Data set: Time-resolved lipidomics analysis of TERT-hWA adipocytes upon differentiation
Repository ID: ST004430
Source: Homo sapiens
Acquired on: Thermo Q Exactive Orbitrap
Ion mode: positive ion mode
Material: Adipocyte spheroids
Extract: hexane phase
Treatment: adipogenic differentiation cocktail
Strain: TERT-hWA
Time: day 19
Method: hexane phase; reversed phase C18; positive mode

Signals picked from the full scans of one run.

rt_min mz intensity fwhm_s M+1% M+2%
0.19 286.1654 9.7e3 21 - -
0.28 540.8149 9.5e3 24 - -
0.28 336.1291 9.5e3 32 - -
0.28 408.8514 9.0e3 19 - -
0.33 276.2326 1.0e4 19 - -
0.37 446.8875 1.1e4 29 - -
0.37 287.8613 1.1e4 24 - -
0.37 317.1153 9.9e3 24 - -
0.41 436.8109 1.1e4 24 - -
0.46 262.9982 1.0e4 32 - -
0.46 293.2106 9.7e3 11 - -
0.46 311.2564 9.7e3 21 - -
0.46 322.2593 9.4e3 24 - -
0.50 634.8025 1.1e4 22 - -
0.50 688.5216 8.7e3 19 - -
0.64 402.3586 1.1e4 21 - -
0.77 340.2135 2.4e5 11 - -
0.77 474.2919 2.2e5 11 - -
0.77 420.8854 2.0e5 16 - -
0.77 488.8732 1.3e5 13 - -
0.77 410.8566 1.2e5 13 - -
0.77 383.2044 1.0e5 24 - -
0.77 342.8687 9.3e4 13 - -
0.77 422.8826 8.0e4 13 - -
0.77 634.8768 4.8e4 16 - -
0.82 416.2859 3.0e5 11 - -
0.82 266.1601 2.7e5 8 - -
0.82 310.2046 2.5e5 11 - -
0.82 460.3116 1.9e5 11 - -
0.82 287.2332 1.8e5 8 - -
0.82 298.2036 1.8e5 16 - -
0.82 386.2752 1.8e5 8 - -
0.82 296.1700 1.6e5 8 - -
0.82 504.3381 1.3e5 11 - -
0.82 257.2226 1.2e5 11 - -
0.82 354.1479 1.1e5 11 - -
0.82 259.1521 1.0e5 13 - -
0.82 257.1364 9.5e4 16 - -
0.82 272.9447 8.5e4 18 - -
0.82 457.2782 8.2e4 21 - -
0.82 408.9196 6.9e4 13 - -
0.82 398.2552 6.5e4 13 - -
0.86 370.2439 2.9e5 10 - -
0.86 296.2072 2.9e5 10 - -
0.86 278.2330 2.8e5 8 - -
0.86 326.1810 2.8e5 10 - -
0.86 260.1860 2.7e5 13 - -
0.86 326.2537 2.4e5 10 - -
0.86 310.1862 2.4e5 10 - -
0.86 280.2122 2.4e5 16 - -
0.86 306.2281 2.2e5 16 - -
0.86 252.1809 2.2e5 10 - -
0.86 356.1918 2.2e5 8 - -
0.86 348.1420 1.9e5 16 - -
0.86 295.2120 1.5e5 16 - -
0.86 399.2511 1.5e5 13 - -
0.86 288.2173 1.3e5 21 - -
0.86 340.2334 1.3e5 8 - -
0.86 269.1375 1.2e5 13 - -
0.86 357.2488 1.1e5 10 - -
0.86 262.1653 1.1e5 21 - -
0.86 324.2384 1.0e5 18 - -
0.86 258.1317 9.4e4 16 - -
0.86 320.2435 9.0e4 10 - -
0.86 260.1496 8.0e4 18 - -
0.86 294.1915 7.8e4 21 - -
0.86 308.2072 7.7e4 18 - -
0.86 354.2485 7.4e4 18 - -
0.86 288.1807 7.0e4 21 - -
0.86 276.2172 6.6e4 18 - -
0.86 280.1755 5.9e4 24 - -
0.86 324.2024 5.4e4 21 - -
0.86 340.9322 3.9e4 18 - -
0.90 278.1602 2.8e5 10 - -
0.90 288.9222 2.5e5 10 - -
0.90 302.1596 2.2e5 8 - -
0.90 300.1419 1.8e5 13 - -
0.90 310.2227 1.8e5 16 - -
0.90 293.1964 1.7e5 16 - -
0.90 299.1105 1.5e5 13 - -
0.90 322.2229 1.2e5 10 - -
0.90 356.9097 1.2e5 10 - -
0.90 294.1549 1.2e5 13 - -
0.90 350.2541 1.1e5 16 - -
0.90 368.2646 1.1e5 11 - -
0.90 282.2279 1.0e5 16 - -
0.90 338.2539 9.7e4 18 - -
0.90 272.2223 9.0e4 18 - -
0.90 327.1792 8.2e4 10 - -
0.90 258.2067 7.6e4 21 - -
0.90 276.1810 4.9e4 26 - -
0.90 315.1779 4.7e4 13 - -
0.95 400.3063 3.0e5 8 - -
0.95 500.3802 2.5e5 8 - -
0.95 251.1627 2.5e5 16 - -
0.95 266.1966 1.4e5 16 - -
0.95 330.1528 1.3e5 11 - -
0.95 302.1966 1.3e5 29 - -
0.95 290.1964 1.1e5 16 - -
0.95 294.2277 9.2e4 21 - -
